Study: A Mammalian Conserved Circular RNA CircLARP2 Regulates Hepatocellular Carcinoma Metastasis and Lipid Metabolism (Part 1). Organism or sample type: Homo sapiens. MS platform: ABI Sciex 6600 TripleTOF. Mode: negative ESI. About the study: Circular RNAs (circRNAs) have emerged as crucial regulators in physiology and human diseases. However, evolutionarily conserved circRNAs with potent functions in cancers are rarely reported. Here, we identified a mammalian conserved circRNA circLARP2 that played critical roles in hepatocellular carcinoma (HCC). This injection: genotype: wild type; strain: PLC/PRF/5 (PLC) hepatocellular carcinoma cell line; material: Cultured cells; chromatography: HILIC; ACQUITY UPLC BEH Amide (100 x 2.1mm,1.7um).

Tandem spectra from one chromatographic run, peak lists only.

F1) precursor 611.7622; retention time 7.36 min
(78.960, 209)
(96.970, 105)
(158.924, 105)
(176.926, 105)
(238.891, 105)
(262.002, 105)
(280.015, 105)
(282.027, 105)
(283.047, 105)
(300.031, 209)
(300.046, 209)
(301.045, 314)
(465.955, 209)
(564.064, 999)

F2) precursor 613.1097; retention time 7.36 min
(158.917, 500)
(322.039, 500)
(323.015, 500)
(349.017, 500)
(369.982, 999)
(409.985, 500)
(410.956, 500)
(564.037, 500)
(564.077, 500)

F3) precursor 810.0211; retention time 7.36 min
(78.961, 77)
(238.889, 456)
(384.983, 117)
(385.982, 108)
(402.993, 633)
(403.990, 623)
(404.996, 513)
(405.992, 280)
(485.111, 77)
(526.097, 104)
(527.100, 125)
(566.088, 77)
(606.062, 465)
(607.066, 999)

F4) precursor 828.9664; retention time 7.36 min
(323.030, 40)
(384.975, 40)
(385.990, 40)
(402.988, 484)
(403.984, 81)
(404.990, 81)
(405.013, 40)
(406.006, 61)
(406.955, 81)
(504.937, 999)
(606.055, 81)
(607.069, 101)
(810.145, 678)
(828.970, 243)

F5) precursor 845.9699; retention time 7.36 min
(238.889, 999)
(402.991, 32)
(441.973, 229)
(606.062, 86)
(642.881, 60)
(810.145, 172)
(810.201, 31)

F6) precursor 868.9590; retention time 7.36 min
(238.887, 946)
(402.991, 85)
(441.956, 170)
(441.973, 85)
(464.957, 999)
(465.943, 85)
(482.968, 170)
(544.907, 919)
(606.069, 170)
(665.827, 85)
(709.010, 170)
(709.032, 254)
(770.984, 254)
(810.141, 254)

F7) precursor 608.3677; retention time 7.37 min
(78.960, 141)
(272.954, 140)
(282.034, 260)
(284.043, 260)
(323.028, 168)
(325.031, 224)
(361.999, 185)
(364.004, 298)
(384.980, 544)
(385.984, 358)
(386.987, 999)
(402.993, 227)
(403.993, 188)
(404.999, 436)

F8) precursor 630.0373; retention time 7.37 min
(282.034, 70)
(284.038, 37)
(361.996, 44)
(364.006, 48)
(384.983, 124)
(385.979, 84)
(386.979, 144)
(402.999, 51)
(403.993, 79)
(405.004, 67)
(426.975, 41)
(587.050, 77)
(608.073, 999)
(609.072, 116)

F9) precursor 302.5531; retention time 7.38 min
(41.998, 420)
(78.960, 999)
(96.970, 279)
(111.020, 542)
(158.924, 415)
(176.935, 116)
(244.002, 30)
(282.036, 231)
(300.046, 36)

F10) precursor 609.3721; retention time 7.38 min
(282.034, 397)
(323.023, 486)
(324.034, 357)
(325.034, 298)
(362.004, 306)
(364.009, 298)
(365.007, 410)
(384.980, 418)
(385.987, 438)
(386.990, 788)
(387.986, 999)
(402.994, 370)
(404.999, 405)
(405.998, 397)

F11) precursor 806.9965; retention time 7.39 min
(402.991, 999)
(482.959, 33)

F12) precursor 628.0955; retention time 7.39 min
(282.036, 62)
(323.025, 37)
(362.001, 50)
(384.978, 135)
(402.994, 77)
(606.069, 999)

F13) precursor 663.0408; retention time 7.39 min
(158.929, 82)
(305.017, 82)
(384.986, 179)
(402.001, 109)
(402.988, 558)
(418.976, 82)
(424.960, 82)
(424.980, 224)
(540.044, 185)
(541.053, 439)
(606.066, 999)
(607.076, 109)
(628.051, 646)
(629.062, 136)

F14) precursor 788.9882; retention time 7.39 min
(384.980, 192)
(402.999, 97)
(464.945, 679)
(482.953, 79)
(541.060, 79)
(606.048, 79)
(606.069, 121)
(628.048, 79)
(628.076, 63)
(629.048, 63)
(663.056, 63)
(690.988, 124)
(691.013, 174)
(788.984, 999)

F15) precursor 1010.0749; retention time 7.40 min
(402.991, 76)
(606.073, 999)
(607.073, 41)
(806.997, 114)
(1010.076, 97)

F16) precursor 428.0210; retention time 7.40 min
(78.961, 349)
(96.975, 136)
(110.039, 143)
(122.990, 118)
(134.047, 34)
(150.980, 34)
(158.925, 34)
(184.946, 44)
(192.993, 114)
(304.034, 999)
(383.999, 34)
(428.026, 238)

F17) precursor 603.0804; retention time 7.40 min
(78.960, 58)
(96.970, 44)
(158.924, 360)
(176.937, 58)
(243.024, 44)
(282.038, 413)
(282.064, 44)
(298.036, 44)
(362.006, 73)
(380.017, 999)
(381.983, 132)
(384.980, 148)
(384.996, 105)
(402.996, 280)

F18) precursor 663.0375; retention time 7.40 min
(111.018, 93)
(158.925, 81)
(272.947, 41)
(282.033, 54)
(305.017, 54)
(347.048, 54)
(380.003, 54)
(384.974, 108)
(402.993, 999)
(540.033, 219)
(541.053, 368)
(603.066, 41)

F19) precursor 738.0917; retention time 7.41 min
(78.956, 56)
(300.046, 387)
(323.027, 827)
(362.004, 56)
(384.980, 203)
(402.990, 171)
(414.066, 140)
(432.094, 56)
(437.048, 56)
(455.060, 84)
(494.027, 56)
(526.097, 310)
(535.043, 198)
(606.061, 999)

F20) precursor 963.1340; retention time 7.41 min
(300.046, 118)
(323.022, 118)
(323.040, 118)
(526.090, 118)
(606.075, 365)
(628.036, 118)
(628.082, 118)
(634.065, 999)
(657.074, 118)
(738.111, 561)
(739.100, 118)
(739.127, 118)
(828.072, 118)
(960.068, 118)

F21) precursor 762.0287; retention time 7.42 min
(78.961, 16)
(322.926, 16)
(323.022, 16)
(402.987, 16)
(535.000, 26)
(535.017, 16)
(606.072, 51)
(607.044, 41)
(628.043, 184)
(650.037, 313)
(729.980, 95)
(738.108, 67)
(743.979, 21)
(762.024, 999)

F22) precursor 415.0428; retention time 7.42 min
(78.961, 635)
(171.008, 195)
(172.943, 51)
(243.027, 999)
(284.989, 80)
(302.993, 152)
(364.940, 64)
(364.961, 64)
(378.966, 175)

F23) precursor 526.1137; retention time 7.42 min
(78.960, 521)
(96.971, 301)
(101.025, 150)
(111.020, 720)
(192.987, 301)
(210.998, 225)
(229.014, 225)
(243.022, 376)
(282.036, 473)
(300.044, 999)
(323.030, 918)
(346.047, 225)
(414.081, 435)
(483.092, 993)

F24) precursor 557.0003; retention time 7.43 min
(198.917, 172)
(240.928, 172)
(312.943, 366)
(323.025, 999)
(330.963, 172)
(346.042, 172)
(346.057, 215)
(381.973, 172)
(423.990, 172)
(424.974, 698)
(466.984, 274)
(514.011, 443)
(514.033, 215)
(526.091, 430)

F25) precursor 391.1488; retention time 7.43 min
(59.015, 333)
(73.042, 333)
(78.957, 333)
(96.008, 999)
(96.968, 333)
(119.024, 333)
(133.013, 333)
(137.038, 333)
(153.036, 666)
(170.056, 999)
(179.051, 999)
(202.077, 666)
(229.010, 666)
(253.116, 666)

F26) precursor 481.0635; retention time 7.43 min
(78.958, 211)
(111.021, 619)
(134.047, 298)
(143.047, 128)
(158.927, 159)
(174.974, 128)
(177.034, 128)
(209.057, 128)
(211.002, 128)
(225.057, 235)
(227.066, 128)
(253.042, 999)
(259.038, 128)
(271.054, 357)

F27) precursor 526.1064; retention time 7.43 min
(78.958, 95)
(96.967, 45)
(111.020, 59)
(192.991, 45)
(211.000, 30)
(243.024, 59)
(300.053, 105)
(304.036, 45)
(323.028, 209)
(414.078, 45)
(428.018, 45)
(483.092, 115)
(483.114, 100)
(526.100, 999)

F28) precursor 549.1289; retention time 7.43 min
(78.960, 61)
(96.965, 31)
(300.036, 31)
(304.985, 46)
(323.030, 46)
(346.055, 209)
(384.999, 31)
(428.007, 31)
(429.027, 46)
(430.009, 31)
(430.038, 31)
(526.113, 140)
(547.403, 31)
(549.127, 999)

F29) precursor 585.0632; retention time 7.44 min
(78.960, 120)
(96.967, 160)
(158.926, 235)
(171.980, 80)
(176.931, 160)
(282.036, 225)
(284.003, 160)
(346.055, 160)
(362.001, 300)
(380.012, 999)
(473.027, 120)
(549.120, 283)
(549.140, 199)
(585.056, 679)

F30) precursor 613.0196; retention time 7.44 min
(78.965, 67)
(96.972, 45)
(158.929, 45)
(282.034, 45)
(322.044, 999)
(323.028, 150)
(346.052, 90)
(364.975, 45)
(382.992, 112)
(400.993, 45)
(549.133, 45)
(558.969, 45)
(569.168, 45)
(576.972, 45)

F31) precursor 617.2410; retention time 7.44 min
(115.004, 21)
(322.039, 47)
(337.147, 137)
(338.133, 56)
(373.167, 56)
(409.175, 26)
(453.159, 142)
(471.159, 26)
(484.201, 121)
(502.222, 102)
(581.222, 52)
(599.225, 623)
(600.244, 26)
(617.234, 999)

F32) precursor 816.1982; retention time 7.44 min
(306.076, 148)
(338.038, 89)
(346.055, 89)
(433.156, 89)
(511.144, 89)
(581.229, 89)
(599.215, 89)
(599.239, 89)
(682.243, 119)
(700.263, 213)
(718.282, 412)
(738.215, 198)
(772.190, 148)
(816.187, 999)

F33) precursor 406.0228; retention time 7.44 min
(59.019, 69)
(78.958, 999)
(127.046, 69)
(132.028, 69)
(146.043, 69)
(156.081, 138)
(157.060, 138)
(171.008, 69)
(179.044, 69)
(196.021, 69)
(228.098, 138)
(259.072, 69)
(272.066, 69)
(346.057, 138)

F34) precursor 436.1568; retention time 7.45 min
(59.010, 117)
(78.961, 214)
(86.030, 155)
(89.025, 117)
(100.036, 235)
(101.025, 194)
(119.036, 281)
(153.068, 361)
(160.065, 155)
(171.078, 320)
(197.053, 237)
(215.067, 999)
(307.114, 252)
(320.150, 155)

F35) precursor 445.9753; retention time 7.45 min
(78.961, 112)
(96.965, 112)
(100.040, 56)
(113.031, 112)
(119.036, 56)
(171.076, 224)
(178.880, 999)
(180.895, 224)
(197.053, 112)
(215.067, 279)
(243.029, 224)
(300.163, 112)
(307.121, 112)
(436.155, 168)

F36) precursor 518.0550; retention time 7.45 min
(78.958, 128)
(96.967, 54)
(178.882, 41)
(346.057, 999)
(347.059, 41)
(388.002, 93)
(388.018, 67)
(406.023, 108)

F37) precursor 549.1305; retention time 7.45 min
(78.961, 36)
(96.965, 12)
(134.045, 24)
(171.004, 12)
(282.033, 24)
(300.043, 48)
(305.036, 24)
(344.960, 24)
(346.049, 337)
(406.020, 36)
(414.081, 24)
(428.009, 48)
(547.402, 24)
(549.126, 999)

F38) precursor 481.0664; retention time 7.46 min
(111.018, 110)
(143.048, 241)
(160.006, 110)
(165.065, 258)
(177.034, 110)
(178.017, 148)
(181.063, 133)
(209.059, 172)
(215.071, 281)
(225.050, 441)
(253.044, 999)
(271.054, 285)
(303.030, 139)
(305.034, 206)

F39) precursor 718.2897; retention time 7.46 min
(322.041, 35)
(337.147, 48)
(346.054, 311)
(453.201, 26)
(456.206, 26)
(483.218, 35)
(492.202, 26)
(536.194, 26)
(581.221, 86)
(599.228, 134)
(682.257, 197)
(700.274, 350)
(701.289, 44)
(718.289, 999)

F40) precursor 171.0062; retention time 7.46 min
(78.960, 999)
(96.971, 66)

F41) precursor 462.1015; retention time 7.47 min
(78.961, 245)
(87.009, 36)
(171.004, 999)
(290.083, 59)

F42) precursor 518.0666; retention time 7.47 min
(78.962, 112)
(96.968, 45)
(171.004, 251)
(346.052, 999)
(347.054, 45)
(388.016, 45)
(406.011, 145)

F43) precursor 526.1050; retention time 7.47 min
(78.960, 50)
(96.964, 33)
(111.021, 50)
(192.987, 33)
(210.996, 33)
(229.012, 50)
(282.052, 33)
(300.051, 67)
(323.035, 67)
(346.052, 284)
(347.051, 50)
(414.084, 50)
(483.085, 84)
(526.100, 999)

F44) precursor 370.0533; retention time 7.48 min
(74.024, 116)
(78.958, 999)
(96.965, 116)
(98.050, 116)
(100.007, 77)
(108.042, 77)
(123.055, 193)
(139.086, 487)
(153.064, 193)
(153.075, 116)
(165.063, 330)
(171.074, 155)
(183.078, 212)
(197.051, 116)

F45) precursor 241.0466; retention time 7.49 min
(59.019, 214)
(66.039, 214)
(78.961, 999)
(96.043, 107)
(96.972, 321)
(123.055, 535)
(125.037, 428)
(153.068, 918)

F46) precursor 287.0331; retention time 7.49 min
(41.996, 161)
(78.957, 323)
(96.959, 161)
(100.004, 161)
(108.041, 161)
(108.049, 323)
(113.998, 161)
(123.057, 323)
(136.967, 323)
(143.048, 161)
(153.069, 323)
(165.067, 999)
(179.046, 323)
(223.038, 161)

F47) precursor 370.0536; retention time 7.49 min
(78.960, 999)
(96.971, 298)
(150.983, 36)
(370.052, 380)

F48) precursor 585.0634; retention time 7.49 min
(78.958, 69)
(96.968, 55)
(158.922, 349)
(171.976, 143)
(176.933, 130)
(251.946, 69)
(260.955, 55)
(282.038, 382)
(284.010, 55)
(290.087, 398)
(343.990, 55)
(362.004, 380)
(363.979, 55)
(380.012, 999)

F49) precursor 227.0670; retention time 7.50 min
(74.023, 333)
(78.958, 999)

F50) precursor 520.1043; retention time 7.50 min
(78.961, 183)
(96.971, 472)
(138.979, 120)
(211.002, 598)
(229.007, 999)
(230.014, 48)
(346.054, 72)
(347.069, 48)
(348.047, 48)

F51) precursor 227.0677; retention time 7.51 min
(59.019, 250)
(74.025, 250)
(78.960, 999)
(96.965, 250)

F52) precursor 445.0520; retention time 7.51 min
(78.957, 999)
(87.013, 84)
(96.960, 263)
(158.920, 126)
(165.067, 84)
(178.882, 220)
(183.079, 126)
(183.956, 84)
(201.969, 803)
(272.950, 211)
(304.029, 169)
(322.041, 246)
(383.994, 555)
(445.048, 825)

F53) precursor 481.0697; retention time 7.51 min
(78.960, 278)
(111.023, 209)
(128.033, 278)
(143.047, 209)
(160.004, 348)
(165.070, 209)
(177.036, 209)
(183.082, 209)
(188.966, 209)
(209.055, 209)
(225.055, 515)
(253.044, 999)
(271.061, 348)
(300.049, 209)

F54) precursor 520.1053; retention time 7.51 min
(78.960, 294)
(96.967, 340)
(138.980, 80)
(210.998, 369)
(219.044, 48)
(229.014, 999)
(230.014, 32)
(305.093, 48)
(346.055, 48)
(348.052, 32)

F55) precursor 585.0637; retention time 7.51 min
(78.961, 49)
(158.924, 126)
(171.980, 59)
(176.935, 70)
(241.013, 41)
(264.026, 46)
(282.041, 146)
(320.980, 42)
(323.028, 999)
(362.004, 112)
(380.014, 321)
(384.980, 70)
(565.039, 304)
(585.060, 123)

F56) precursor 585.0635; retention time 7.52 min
(78.961, 101)
(158.922, 321)
(171.980, 332)
(176.935, 275)
(251.943, 181)
(260.955, 96)
(282.038, 401)
(284.003, 157)
(361.999, 463)
(363.977, 127)
(380.014, 999)
(473.031, 71)
(542.038, 81)
(585.056, 373)

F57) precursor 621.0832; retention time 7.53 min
(158.929, 46)
(282.041, 82)
(322.044, 999)
(380.012, 601)
(603.084, 39)
(604.057, 111)
(621.091, 80)

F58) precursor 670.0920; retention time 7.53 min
(96.974, 48)
(158.927, 72)
(282.024, 48)
(322.041, 632)
(323.023, 999)
(346.055, 358)
(347.059, 48)
(380.012, 362)
(384.991, 48)
(402.996, 72)
(574.012, 48)
(574.032, 72)
(603.081, 48)
(621.074, 72)

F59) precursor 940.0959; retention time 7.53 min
(78.957, 6)
(305.017, 6)
(323.038, 22)
(346.057, 6)
(380.017, 6)
(384.969, 6)
(384.980, 9)
(611.036, 46)
(612.030, 6)
(634.066, 12)
(673.007, 6)
(922.069, 6)
(937.119, 9)
(940.090, 999)

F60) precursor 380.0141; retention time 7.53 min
(74.023, 46)
(78.960, 999)
(96.965, 156)
(139.088, 120)
(153.068, 61)
(158.926, 912)
(162.983, 46)
(165.061, 103)
(176.935, 153)
(180.993, 46)
(183.073, 76)
(282.048, 473)
(300.041, 76)
(362.007, 76)

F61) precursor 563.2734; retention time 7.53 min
(78.958, 286)
(96.970, 224)
(158.920, 563)
(176.933, 142)
(210.998, 106)
(238.998, 216)
(272.952, 433)
(280.029, 106)
(282.041, 106)
(323.028, 932)
(338.986, 106)
(384.983, 999)
(402.991, 814)
(464.951, 177)

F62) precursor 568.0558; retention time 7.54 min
(78.958, 235)
(96.970, 248)
(241.011, 67)
(242.016, 67)
(323.025, 552)
(324.026, 937)
(325.028, 781)
(326.035, 999)
(384.988, 78)
(385.987, 67)
(386.979, 67)
(387.991, 76)
(406.009, 67)
(568.055, 960)

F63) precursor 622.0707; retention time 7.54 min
(158.924, 91)
(282.036, 147)
(323.025, 72)
(324.029, 57)
(325.028, 57)
(326.037, 71)
(380.012, 999)
(381.018, 197)
(384.983, 77)
(402.996, 90)
(568.052, 57)
(604.068, 299)
(605.063, 126)
(622.065, 457)

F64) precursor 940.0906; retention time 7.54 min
(259.018, 24)
(323.023, 113)
(324.021, 10)
(384.986, 19)
(402.985, 14)
(403.067, 24)
(421.081, 14)
(485.074, 32)
(565.042, 32)
(611.033, 46)
(727.098, 175)
(728.087, 14)
(937.132, 14)
(940.085, 999)

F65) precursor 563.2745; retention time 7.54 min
(78.957, 380)
(96.971, 210)
(111.017, 109)
(158.926, 225)
(176.931, 109)
(238.893, 265)
(238.995, 181)
(272.959, 145)
(323.028, 999)
(324.036, 145)
(384.983, 975)
(402.993, 541)
(464.936, 239)
(464.954, 336)

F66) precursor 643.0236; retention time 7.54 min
(78.958, 140)
(174.948, 60)
(305.012, 80)
(323.028, 508)
(364.986, 157)
(382.992, 999)
(384.986, 130)
(401.004, 287)
(444.956, 119)
(589.002, 155)
(606.986, 210)
(625.030, 383)
(629.051, 399)
(643.017, 455)

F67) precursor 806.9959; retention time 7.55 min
(402.993, 999)
(482.959, 35)
(806.992, 30)

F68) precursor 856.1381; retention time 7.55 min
(323.030, 41)
(402.991, 999)
(404.004, 33)
(565.039, 350)
(856.133, 185)

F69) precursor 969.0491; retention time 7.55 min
(402.988, 167)
(565.039, 999)
(566.061, 39)
(806.996, 53)
(969.054, 92)

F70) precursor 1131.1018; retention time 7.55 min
(402.993, 41)
(565.049, 999)
(566.044, 47)
(727.083, 59)
(969.028, 134)
(1131.090, 491)

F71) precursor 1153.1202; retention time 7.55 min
(323.018, 37)
(402.988, 37)
(565.035, 999)
(566.028, 37)
(566.051, 74)
(566.074, 37)
(587.026, 55)
(666.984, 74)
(829.023, 55)
(911.060, 400)
(969.032, 55)
(990.955, 54)
(991.030, 443)
(1131.090, 73)

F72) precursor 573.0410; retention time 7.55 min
(78.958, 220)
(111.019, 76)
(158.922, 999)
(174.978, 51)
(176.935, 291)
(202.935, 51)
(272.959, 127)
(305.015, 76)
(328.970, 76)
(384.980, 390)
(402.991, 229)
(461.012, 160)
(482.962, 190)
(573.033, 508)

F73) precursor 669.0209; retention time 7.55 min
(241.007, 92)
(323.028, 664)
(344.979, 92)
(346.052, 92)
(384.986, 184)
(388.944, 92)
(408.993, 138)
(426.996, 184)
(427.016, 138)
(566.025, 92)
(573.033, 999)
(609.003, 230)
(614.992, 92)
(669.015, 739)

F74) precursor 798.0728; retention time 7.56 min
(323.025, 62)
(384.983, 205)
(402.974, 46)
(402.982, 46)
(565.049, 999)
(566.038, 31)
(587.023, 155)
(666.977, 31)
(667.010, 31)
(709.018, 321)
(709.048, 269)

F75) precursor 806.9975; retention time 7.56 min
(402.994, 999)
(482.962, 47)
(806.993, 31)

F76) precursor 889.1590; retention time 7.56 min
(402.988, 999)
(482.972, 36)
(565.052, 370)
(889.148, 433)

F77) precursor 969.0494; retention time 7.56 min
(402.991, 200)
(565.039, 999)
(566.051, 68)
(645.003, 53)
(806.985, 90)
(969.054, 140)

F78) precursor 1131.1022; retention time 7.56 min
(402.988, 55)
(565.042, 999)
(566.031, 49)
(727.094, 61)
(889.106, 32)
(969.046, 167)
(1131.095, 584)

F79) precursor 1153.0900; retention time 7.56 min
(402.996, 25)
(565.042, 337)
(566.038, 25)
(666.984, 31)
(667.010, 19)
(727.094, 19)
(829.031, 25)
(911.064, 94)
(912.044, 25)
(969.059, 31)
(991.022, 130)
(1131.052, 18)
(1131.085, 40)
(1153.081, 999)

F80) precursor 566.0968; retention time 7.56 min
(78.960, 58)
(96.970, 32)
(241.011, 56)
(242.018, 33)
(320.975, 37)
(323.025, 861)
(324.026, 999)
(384.986, 41)
(385.984, 64)

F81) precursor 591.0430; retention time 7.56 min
(78.958, 67)
(96.968, 40)
(241.007, 81)
(242.014, 36)
(320.975, 36)
(323.028, 746)
(324.026, 999)
(325.026, 77)
(384.983, 40)
(385.984, 49)
(566.048, 497)
(567.051, 40)

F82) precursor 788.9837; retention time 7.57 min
(158.924, 28)
(352.926, 28)
(384.989, 195)
(385.982, 28)
(402.996, 94)
(444.073, 28)
(464.945, 791)
(482.962, 56)
(482.975, 28)
(526.104, 28)
(629.048, 56)
(690.991, 154)
(768.111, 70)
(788.980, 999)

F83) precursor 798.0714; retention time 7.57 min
(323.025, 33)
(565.046, 999)
(566.045, 49)
(587.023, 155)
(666.984, 67)
(788.980, 68)

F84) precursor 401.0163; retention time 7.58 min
(78.958, 999)
(96.970, 644)
(111.019, 85)
(138.979, 55)
(158.928, 902)
(176.937, 605)
(176.997, 127)
(211.004, 99)
(229.006, 117)
(256.960, 132)
(274.969, 169)
(364.986, 76)
(383.003, 139)
(401.010, 93)

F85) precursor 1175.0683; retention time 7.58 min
(241.009, 40)
(323.028, 999)
(384.978, 53)
(565.049, 332)

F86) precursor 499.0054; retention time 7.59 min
(78.958, 999)
(158.924, 46)
(158.936, 36)
(254.943, 65)
(272.952, 85)
(305.012, 36)
(384.983, 150)
(402.991, 151)
(499.012, 70)

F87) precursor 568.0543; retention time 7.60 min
(78.960, 160)
(96.967, 52)
(242.016, 52)
(243.020, 52)
(323.025, 627)
(324.034, 775)
(325.031, 606)
(326.035, 911)
(327.025, 52)
(385.976, 52)
(386.982, 83)
(387.983, 98)
(402.988, 65)
(568.049, 999)

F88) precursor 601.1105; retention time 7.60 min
(78.957, 69)
(96.971, 32)
(176.937, 31)
(300.049, 999)
(324.029, 62)
(325.029, 34)
(378.001, 67)
(380.014, 47)
(568.052, 61)

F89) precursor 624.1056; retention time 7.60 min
(78.958, 79)
(96.967, 32)
(300.049, 999)
(301.052, 32)
(323.030, 980)
(324.029, 55)
(380.020, 32)
(402.991, 60)
(606.055, 33)

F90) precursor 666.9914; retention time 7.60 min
(78.960, 65)
(300.051, 130)
(320.978, 65)
(323.020, 999)
(324.016, 65)
(342.951, 323)
(402.965, 65)
(402.991, 383)
(403.019, 130)
(422.914, 65)
(424.977, 749)
(486.917, 98)
(504.930, 98)
(569.017, 98)

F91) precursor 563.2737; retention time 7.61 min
(78.962, 139)
(96.968, 294)
(111.019, 111)
(158.922, 150)
(176.939, 139)
(238.998, 84)
(241.013, 550)
(272.961, 111)
(321.036, 84)
(323.028, 999)
(338.981, 217)
(384.986, 469)
(402.996, 392)
(464.945, 84)
